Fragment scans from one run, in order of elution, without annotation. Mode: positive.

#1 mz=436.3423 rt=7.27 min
Vs above 60% of base peak: 380.2608
S 25-60%: 420.2934
M 5-25%: 123.1242; 202.0432; 239.9078; 246.2378; 248.0113; 352.2255; 381.2550; 381.3581; 407.2629; 421.2972

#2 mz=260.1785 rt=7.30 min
Vs above 60% of base peak: 175.0653
S 25-60%: 176.0735; 188.0764
M 5-25%: 146.0785; 147.0740; 174.1084; 186.0674; 189.0707; 258.1402

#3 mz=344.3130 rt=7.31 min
Vs above 60% of base peak: 328.2625
S 25-60%: 200.0729; 258.1814; 270.1456; 329.2578; 341.3900
M 5-25%: 222.9420; 342.4019

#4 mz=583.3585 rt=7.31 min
Vs above 60% of base peak: 153.0703; 298.2242; 394.1596; 497.2723; 497.5486; 581.3784
S 25-60%: 123.1242; 450.2212; 506.2734; 580.4894; 580.6332

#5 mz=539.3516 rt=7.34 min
Vs above 60% of base peak: 497.2787
M 5-25%: 151.1047; 174.0574; 235.0449; 260.7470; 286.1736; 441.2164; 443.3487; 460.2285; 498.2880; 500.3089; 515.2823; 516.2880; 536.4675; 537.3583; 539.3554
W below 5%: 442.2077

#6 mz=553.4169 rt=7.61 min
Vs above 60% of base peak: 313.1854
M 5-25%: 108.0907; 122.1019; 314.1838; 315.1813; 550.6374; 551.5335; 551.6432
W below 5%: 142.0787; 298.3532; 329.3228; 551.0546; 551.3624

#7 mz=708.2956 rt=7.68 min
Vs above 60% of base peak: 667.2438
S 25-60%: 668.2511; 669.2333
M 5-25%: 175.1123; 223.0488; 281.1212; 301.0572; 317.0431; 333.0529; 335.0593; 383.0857; 384.0866; 385.1423; 415.1090; 419.1145; 433.1245; 446.0291; 487.1160; 497.0700; 651.2057; 652.2187; 670.2452

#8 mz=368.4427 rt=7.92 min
Vs above 60% of base peak: 256.3100; 284.2904; 324.3250
S 25-60%: 142.1531

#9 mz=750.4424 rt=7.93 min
Vs above 60% of base peak: 709.3806
S 25-60%: 710.3838; 711.3776
M 5-25%: 284.2689; 393.3243; 441.2316; 530.3300; 632.4161; 693.3525; 695.3560; 712.3879
W below 5%: 209.1344; 388.2214; 389.1890; 747.5197

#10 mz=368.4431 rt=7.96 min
Vs above 60% of base peak: 245.1685; 324.3188; 325.3182; 351.2927

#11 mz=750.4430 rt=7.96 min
Vs above 60% of base peak: 709.3766; 711.3647
S 25-60%: 710.3849
M 5-25%: 165.1028; 251.1022; 277.1995; 305.0319; 401.1884; 419.1955; 554.4510; 598.4241; 633.5714; 653.3282; 655.3173; 693.3517; 694.3491; 712.3554
W below 5%: 164.1215; 303.0536; 441.2589; 656.3221; 695.3326

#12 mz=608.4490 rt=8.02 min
Vs above 60% of base peak: 127.1102; 274.1853; 302.7008; 573.8171; 605.1870; 606.4069

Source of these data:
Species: Pseudomonas aeruginosa
Instrument: microTOF LC
Preparation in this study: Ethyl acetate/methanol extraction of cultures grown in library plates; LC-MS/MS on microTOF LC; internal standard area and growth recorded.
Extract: ethyl acetate/methanol
Genotype: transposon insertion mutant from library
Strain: PA14
Study: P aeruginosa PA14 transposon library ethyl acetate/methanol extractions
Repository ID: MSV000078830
